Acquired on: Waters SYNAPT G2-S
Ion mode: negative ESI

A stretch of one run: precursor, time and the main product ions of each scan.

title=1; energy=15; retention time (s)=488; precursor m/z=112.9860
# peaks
(99.9242 : 33)
(99.9278 : 100)

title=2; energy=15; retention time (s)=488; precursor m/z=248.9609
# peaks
(137.1007 : 100)
(154.0436 : 69)
(159.8940 : 65)
(176.8945 : 37)
(178.9971 : 57)
(185.0010 : 73)

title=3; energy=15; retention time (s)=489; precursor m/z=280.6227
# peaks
(100.9359 : 96)
(149.9101 : 82)
(160.8865 : 54)
(165.1107 : 50)
(189.8773 : 67)
(221.0766 : 96)
(235.1547 : 75)
(251.0394 : 89)
(268.0906 : 100)

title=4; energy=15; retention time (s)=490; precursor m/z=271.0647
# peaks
(115.9195 : 22)
(157.0306 : 31)
(173.9959 : 27)
(203.8885 : 43)
(204.1531 : 32)
(207.9824 : 25)
(213.1281 : 17)
(271.0687 : 100)

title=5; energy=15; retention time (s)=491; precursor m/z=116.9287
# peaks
(58.0310 : 14)
(69.9397 : 36)
(99.9262 : 100)
(100.9249 : 33)
(109.1489 : 13)
(116.9306 : 38)

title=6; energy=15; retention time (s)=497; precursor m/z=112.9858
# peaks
(83.9308 : 15)
(97.9330 : 6)
(99.9255 : 100)

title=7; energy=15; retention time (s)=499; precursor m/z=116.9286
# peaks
(99.9244 : 100)
(100.9207 : 15)
(100.9245 : 41)
(101.9300 : 19)
(116.9268 : 31)

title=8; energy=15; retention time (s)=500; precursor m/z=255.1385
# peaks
(93.0317 : 40)
(116.9271 : 66)
(116.9314 : 100)
(149.0978 : 52)
(209.0789 : 31)
(255.1391 : 49)

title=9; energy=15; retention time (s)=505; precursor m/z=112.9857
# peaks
(99.9265 : 100)

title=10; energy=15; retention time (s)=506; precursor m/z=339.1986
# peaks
(119.0499 : 5)
(133.0648 : 6)
(148.9006 : 7)
(152.1168 : 5)
(169.0648 : 5)
(183.0114 : 52)
(184.0135 : 11)
(185.0154 : 5)
(197.0258 : 16)
(198.0333 : 5)
(206.8952 : 4)
(241.1587 : 7)
(271.2265 : 11)
(339.1985 : 100)

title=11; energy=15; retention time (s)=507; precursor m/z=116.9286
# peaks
(75.9621 : 13)
(99.9262 : 100)
(100.9276 : 9)
(116.9264 : 23)

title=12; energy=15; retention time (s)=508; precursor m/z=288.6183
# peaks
(96.9586 : 100)
(100.9367 : 63)
(153.9015 : 56)
(249.0256 : 59)
(269.7820 : 56)
